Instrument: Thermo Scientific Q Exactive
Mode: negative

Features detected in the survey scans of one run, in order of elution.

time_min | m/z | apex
1.14 | 543.081 | 1.2e5
1.14 | 653.169 | 1.2e5
1.14 | 400.306 | 1.1e5
1.14 | 114.934 | 1.1e5
1.14 | 100.737 | 1.1e5
1.14 | 196.011 | 1.1e5
1.14 | 509.027 | 8.9e4
1.14 | 375.185 | 8.1e4
1.14 | 419.229 | 7.9e4
1.15 | 74.991 | 2.9e5
1.15 | 672.137 | 2.9e5
1.15 | 117.929 | 2.7e5
1.15 | 431.032 | 2.1e5
1.15 | 205.160 | 2.0e5
1.15 | 412.192 | 1.7e5
1.15 | 404.302 | 1.4e5
1.15 | 656.143 | 1.1e5
1.15 | 349.187 | 1.0e5
1.15 | 353.216 | 8.4e4
1.16 | 279.163 | 2.4e5
1.16 | 226.007 | 1.5e5
1.16 | 713.575 | 1.5e5
1.16 | 282.995 | 1.3e5
1.16 | 226.025 | 1.2e5
1.16 | 91.957 | 1.2e5
1.17 | 722.599 | 3.1e5
1.17 | 353.200 | 2.9e5
1.17 | 507.030 | 2.8e5
1.17 | 242.056 | 2.6e5
1.17 | 653.301 | 2.5e5
1.17 | 461.312 | 1.8e5
1.17 | 434.065 | 1.7e5
1.17 | 165.110 | 1.6e5
1.17 | 239.180 | 1.5e5
1.17 | 412.343 | 1.4e5
1.17 | 451.306 | 1.4e5
1.17 | 426.291 | 1.2e5
1.18 | 466.302 | 1.9e5
1.18 | 299.081 | 1.7e5
1.18 | 685.543 | 1.6e5
1.18 | 669.163 | 1.5e5
1.18 | 242.060 | 1.5e5
1.18 | 505.052 | 1.1e5
1.19 | 762.508 | 3.1e5
1.19 | 404.309 | 3.1e5
1.19 | 316.075 | 2.5e5
1.19 | 241.063 | 2.3e5
1.19 | 238.941 | 2.1e5
1.19 | 367.358 | 1.7e5
1.19 | 639.501 | 1.6e5
1.19 | 372.275 | 1.4e5
1.20 | 339.327 | 1.9e5
1.20 | 415.288 | 1.8e5
1.20 | 467.244 | 1.7e5
1.20 | 249.150 | 1.6e5
1.20 | 449.043 | 1.5e5
1.20 | 656.425 | 1.4e5
1.20 | 428.338 | 1.4e5
1.21 | 357.014 | 2.9e5
1.21 | 309.280 | 2.7e5
1.21 | 405.286 | 2.4e5
1.21 | 432.222 | 2.0e5
1.21 | 325.311 | 1.9e5
1.21 | 766.540 | 1.7e5
1.21 | 376.271 | 1.5e5
1.21 | 436.291 | 1.3e5
1.21 | 352.213 | 1.2e5
1.22 | 297.280 | 2.9e5
1.22 | 358.993 | 2.2e5
1.22 | 375.025 | 2.0e5
1.22 | 298.051 | 1.9e5
1.22 | 661.541 | 1.9e5
1.22 | 238.942 | 1.7e5
1.22 | 658.516 | 1.6e5
1.23 | 301.006 | 3.3e5
1.23 | 319.195 | 2.0e5
1.23 | 209.085 | 1.9e5
1.23 | 360.200 | 1.7e5
1.23 | 363.203 | 1.5e5
1.23 | 486.080 | 1.4e5
1.23 | 311.259 | 1.4e5
1.23 | 275.169 | 1.3e5
1.24 | 300.200 | 3.1e5
1.24 | 339.290 | 3.0e5
1.24 | 223.134 | 2.9e5
1.24 | 480.310 | 2.8e5
1.24 | 377.004 | 2.6e5
1.24 | 320.169 | 2.6e5
1.24 | 330.175 | 2.5e5
1.24 | 277.217 | 2.3e5
1.24 | 541.082 | 2.0e5
1.24 | 236.096 | 1.8e5
1.24 | 447.134 | 1.8e5
1.24 | 235.170 | 1.7e5
1.24 | 391.198 | 1.6e5
1.24 | 341.270 | 1.5e5
1.24 | 357.192 | 1.3e5
1.24 | 221.155 | 2.9e5
1.24 | 269.139 | 2.8e5
1.24 | 272.169 | 2.5e5
1.24 | 286.185 | 2.5e5
1.24 | 99.006 | 2.4e5
1.24 | 347.171 | 2.3e5
1.24 | 265.075 | 2.1e5
1.24 | 295.228 | 2.1e5
1.24 | 311.223 | 2.0e5
1.24 | 257.176 | 2.0e5
1.24 | 467.063 | 1.9e5
1.24 | 578.346 | 1.8e5
1.24 | 283.192 | 1.7e5
1.24 | 241.108 | 1.7e5
1.24 | 287.150 | 1.6e5
1.24 | 375.203 | 1.6e5
1.24 | 292.167 | 1.6e5
1.24 | 280.138 | 1.6e5
1.24 | 227.129 | 1.4e5
1.24 | 327.254 | 1.4e5
1.24 | 405.213 | 1.4e5
1.24 | 369.301 | 1.4e5
1.24 | 207.139 | 1.4e5
1.24 | 269.176 | 1.3e5
1.24 | 125.097 | 1.0e5
1.25 | 239.129 | 3.0e5
1.25 | 333.156 | 2.9e5
1.25 | 331.176 | 2.4e5
1.25 | 236.106 | 2.4e5
1.25 | 276.128 | 2.4e5
1.25 | 112.041 | 2.3e5
1.25 | 309.171 | 2.1e5
1.25 | 303.145 | 2.1e5
1.25 | 285.207 | 2.1e5
1.25 | 315.145 | 2.1e5
1.25 | 104.021 | 2.0e5
1.25 | 235.974 | 2.0e5
1.25 | 253.145 | 1.9e5
1.25 | 241.145 | 1.9e5
1.25 | 195.139 | 1.7e5
1.25 | 257.103 | 1.5e5
1.25 | 329.161 | 1.5e5
1.25 | 241.181 | 1.4e5
1.25 | 114.935 | 1.1e5
1.25 | 227.005 | 9.5e4
1.25 | 289.166 | 9.3e4
1.26 | 201.113 | 3.0e5
1.26 | 335.171 | 2.7e5
1.26 | 275.114 | 2.7e5
1.26 | 315.181 | 2.2e5
1.26 | 271.119 | 2.0e5
1.26 | 305.161 | 1.9e5
1.26 | 173.118 | 1.7e5
1.26 | 157.872 | 1.6e5
1.26 | 246.981 | 1.6e5
1.26 | 256.996 | 1.5e5
1.26 | 243.160 | 1.4e5
1.26 | 215.129 | 1.4e5
1.26 | 213.113 | 1.4e5
1.26 | 180.034 | 1.3e5
1.26 | 227.093 | 1.2e5
1.26 | 112.015 | 1.1e5
1.26 | 271.192 | 1.1e5
1.26 | 351.166 | 9.7e4
1.26 | 373.223 | 9.5e4
1.26 | 83.001 | 9.5e4
1.26 | 156.001 | 9.0e4
1.27 | 257.140 | 2.7e5
1.27 | 247.119 | 1.6e5
1.27 | 261.134 | 1.5e5
1.27 | 389.218 | 1.2e5
1.27 | 209.155 | 1.1e5
1.27 | 153.017 | 1.1e5
1.27 | 110.025 | 1.1e5
1.28 | 275.150 | 2.5e5
1.28 | 127.997 | 2.1e5
1.28 | 229.108 | 2.1e5
1.28 | 283.029 | 1.8e5
1.28 | 130.051 | 1.3e5
1.28 | 328.984 | 1.3e5
1.28 | 125.061 | 1.1e5
1.28 | 219.124 | 1.1e5
1.28 | 197.082 | 1.1e5
1.28 | 125.036 | 1.0e5
1.28 | 130.061 | 8.7e4
1.29 | 314.946 | 2.5e5
1.29 | 180.924 | 2.4e5
1.29 | 149.945 | 2.0e5
1.29 | 171.958 | 2.0e5
1.29 | 157.872 | 2.0e5
1.29 | 220.996 | 1.7e5
1.29 | 172.958 | 1.6e5
1.29 | 103.957 | 1.6e5
1.29 | 116.044 | 1.5e5
1.29 | 285.134 | 1.3e5
1.29 | 139.077 | 9.0e4
1.29 | 153.031 | 8.5e4
1.29 | 249.134 | 8.4e4
1.29 | 154.947 | 8.3e4
1.29 | 273.098 | 8.1e4
1.29 | 259.155 | 8.0e4
1.29 | 121.072 | 7.9e4
1.30 | 236.971 | 2.4e5
1.30 | 456.182 | 2.4e5
1.30 | 191.093 | 2.0e5
1.30 | 189.077 | 1.9e5
1.30 | 260.122 | 1.6e5
1.30 | 128.045 | 1.5e5
1.30 | 158.989 | 1.4e5
1.30 | 144.067 | 1.3e5
1.30 | 139.020 | 1.2e5
1.30 | 393.213 | 1.1e5
1.30 | 167.852 | 1.1e5
1.30 | 161.936 | 9.8e4
1.30 | 168.067 | 9.2e4
1.30 | 166.051 | 9.0e4
1.30 | 137.991 | 8.7e4
1.30 | 156.067 | 7.7e4
1.30 | 136.017 | 7.5e4
1.30 | 139.040 | 7.3e4
1.31 | 143.991 | 2.8e5
1.31 | 148.907 | 2.3e5
1.31 | 145.087 | 2.3e5
1.31 | 133.051 | 1.9e5
1.31 | 231.124 | 1.6e5
1.31 | 169.850 | 1.6e5
1.31 | 263.013 | 1.5e5
1.31 | 235.119 | 1.4e5
1.31 | 239.033 | 1.3e5
1.31 | 94.972 | 1.3e5
1.31 | 169.051 | 1.1e5
1.31 | 90.028 | 1.1e5
1.31 | 173.956 | 9.5e4
1.31 | 440.223 | 9.2e4
1.32 | 173.082 | 3.0e5
1.32 | 219.087 | 2.7e5
1.32 | 178.815 | 2.2e5
1.32 | 349.187 | 2.2e5
1.32 | 412.192 | 1.9e5
1.32 | 158.082 | 1.9e5
1.32 | 115.004 | 1.5e5
1.32 | 176.817 | 1.4e5
1.32 | 143.035 | 1.4e5
1.32 | 130.944 | 1.3e5
1.32 | 135.971 | 1.2e5
1.32 | 162.020 | 1.2e5
1.32 | 387.026 | 1.2e5
1.32 | 345.016 | 1.1e5
1.32 | 389.539 | 1.1e5
1.32 | 130.059 | 1.0e5
1.32 | 140.036 | 8.7e4
1.32 | 128.933 | 8.7e4
1.32 | 215.010 | 8.6e4
1.32 | 106.041 | 7.8e4
1.33 | 93.035 | 3.2e5
1.33 | 147.066 | 3.0e5
1.33 | 114.936 | 2.4e5
1.33 | 454.188 | 1.7e5
1.33 | 381.009 | 1.5e5
1.33 | 110.976 | 1.4e5
1.33 | 484.213 | 1.1e5
1.33 | 116.935 | 1.1e5
1.33 | 155.108 | 1.0e5
1.33 | 175.097 | 9.6e4
1.33 | 249.027 | 9.0e4
1.33 | 232.975 | 8.8e4
1.33 | 186.077 | 7.8e4
1.33 | 361.182 | 6.9e4
1.34 | 202.026 | 2.6e5
1.34 | 187.061 | 2.2e5
1.34 | 116.035 | 2.1e5
1.34 | 655.421 | 1.3e5
1.34 | 172.098 | 1.2e5
1.34 | 169.017 | 1.0e5
1.34 | 77.015 | 7.6e4
1.34 | 108.022 | 6.6e4
1.35 | 167.020 | 2.1e5
1.35 | 72.993 | 1.4e5
1.35 | 92.034 | 1.2e5
1.35 | 100.946 | 1.2e5
1.35 | 178.051 | 1.1e5
1.35 | 126.936 | 1.1e5
1.35 | 153.056 | 8.2e4
1.35 | 387.097 | 7.7e4
1.35 | 99.020 | 6.8e4
1.36 | 115.921 | 2.4e5
1.36 | 172.040 | 2.2e5
1.36 | 459.327 | 9.3e4
1.36 | 124.040 | 9.2e4
1.36 | 118.030 | 8.9e4
1.36 | 127.015 | 8.2e4
1.36 | 197.118 | 7.2e4
1.36 | 225.150 | 6.7e4
1.37 | 202.091 | 3.0e5
1.37 | 100.934 | 8.8e4
1.38 | 119.947 | 2.5e5
1.38 | 121.944 | 7.6e4
1.38 | 144.992 | 5.8e4
1.39 | 283.080 | 2.9e5
1.39 | 427.169 | 2.4e5
1.39 | 353.014 | 1.8e5
1.39 | 121.031 | 1.3e5
1.39 | 149.024 | 1.2e5
1.39 | 189.862 | 1.1e5
1.39 | 409.273 | 1.0e5
1.39 | 159.056 | 1.0e5
1.39 | 437.284 | 9.0e4
1.39 | 421.309 | 8.6e4
1.39 | 671.267 | 7.5e4
1.39 | 365.022 | 6.9e4
1.40 | 278.995 | 1.9e5
1.40 | 409.254 | 1.8e5
1.40 | 449.174 | 1.6e5
1.40 | 277.016 | 1.3e5
1.40 | 175.840 | 1.2e5
1.40 | 349.055 | 9.0e4
1.40 | 351.035 | 7.6e4
1.40 | 439.283 | 7.4e4
1.40 | 243.992 | 7.4e4
1.40 | 421.155 | 7.2e4
1.40 | 275.036 | 7.2e4
1.40 | 279.012 | 6.0e4
1.41 | 171.831 | 1.5e5
1.41 | 166.015 | 1.0e5
1.41 | 427.032 | 9.6e4
1.41 | 280.992 | 8.6e4
1.41 | 429.166 | 8.4e4
1.41 | 719.149 | 8.0e4
1.41 | 241.012 | 7.7e4
1.41 | 152.035 | 7.0e4
1.41 | 794.168 | 6.5e4
1.41 | 245.139 | 5.7e4
1.42 | 173.829 | 1.7e5
1.42 | 200.986 | 1.6e5
1.42 | 173.843 | 1.5e5
1.42 | 183.005 | 1.2e5
1.42 | 205.072 | 9.4e4
1.42 | 330.919 | 9.2e4
1.42 | 355.011 | 9.1e4
1.42 | 127.874 | 7.4e4
1.43 | 156.866 | 3.0e5
1.43 | 203.799 | 2.2e5
1.43 | 151.874 | 2.1e5
1.43 | 219.855 | 1.2e5
1.43 | 214.988 | 9.7e4
1.43 | 180.860 | 9.4e4
1.43 | 210.931 | 9.3e4
1.43 | 365.118 | 8.2e4
1.43 | 182.010 | 7.7e4
1.43 | 191.859 | 6.7e4
1.43 | 217.072 | 6.5e4
1.43 | 210.842 | 5.8e4
1.44 | 158.847 | 2.9e5
1.44 | 194.956 | 1.7e5
1.44 | 221.852 | 1.0e5
1.44 | 261.098 | 6.3e4
1.44 | 162.906 | 5.5e4
1.44 | 443.164 | 5.3e4
1.45 | 314.975 | 2.8e5
1.45 | 333.092 | 2.3e5
1.45 | 195.724 | 2.0e5
1.45 | 192.049 | 1.5e5
1.45 | 150.887 | 1.1e5
1.45 | 138.860 | 1.1e5
1.45 | 138.890 | 1.0e5
1.45 | 152.884 | 9.8e4
1.45 | 188.035 | 9.3e4
1.45 | 469.220 | 7.7e4
1.45 | 842.581 | 7.5e4
1.45 | 319.140 | 7.4e4
1.45 | 865.579 | 5.9e4
1.45 | 152.047 | 5.4e4
1.45 | 155.046 | 5.3e4
1.45 | 651.476 | 5.0e4
1.45 | 130.996 | 2.4e5
1.45 | 654.302 | 2.1e5
1.45 | 514.284 | 8.9e4
1.45 | 626.271 | 8.6e4
1.45 | 239.013 | 8.2e4
1.45 | 792.531 | 8.1e4
1.45 | 844.563 | 7.4e4
1.45 | 867.595 | 5.9e4
1.45 | 124.040 | 5.2e4
1.45 | 766.539 | 5.1e4
1.45 | 141.092 | 5.0e4
1.45 | 172.106 | 4.1e4
1.46 | 168.832 | 1.9e5
1.46 | 146.867 | 1.3e5
1.46 | 176.981 | 1.2e5
1.46 | 130.957 | 1.1e5
1.46 | 152.937 | 5.5e4
1.46 | 155.035 | 4.2e4
1.47 | 134.845 | 7.0e4
1.47 | 132.954 | 5.0e4
1.47 | 179.035 | 4.2e4
1.47 | 208.845 | 3.6e4
1.48 | 144.870 | 1.3e5
1.48 | 170.911 | 1.1e5
1.48 | 132.946 | 5.9e4
1.49 | 816.531 | 1.9e5
1.49 | 168.914 | 1.4e5
1.49 | 252.942 | 1.2e5
1.49 | 194.906 | 7.7e4
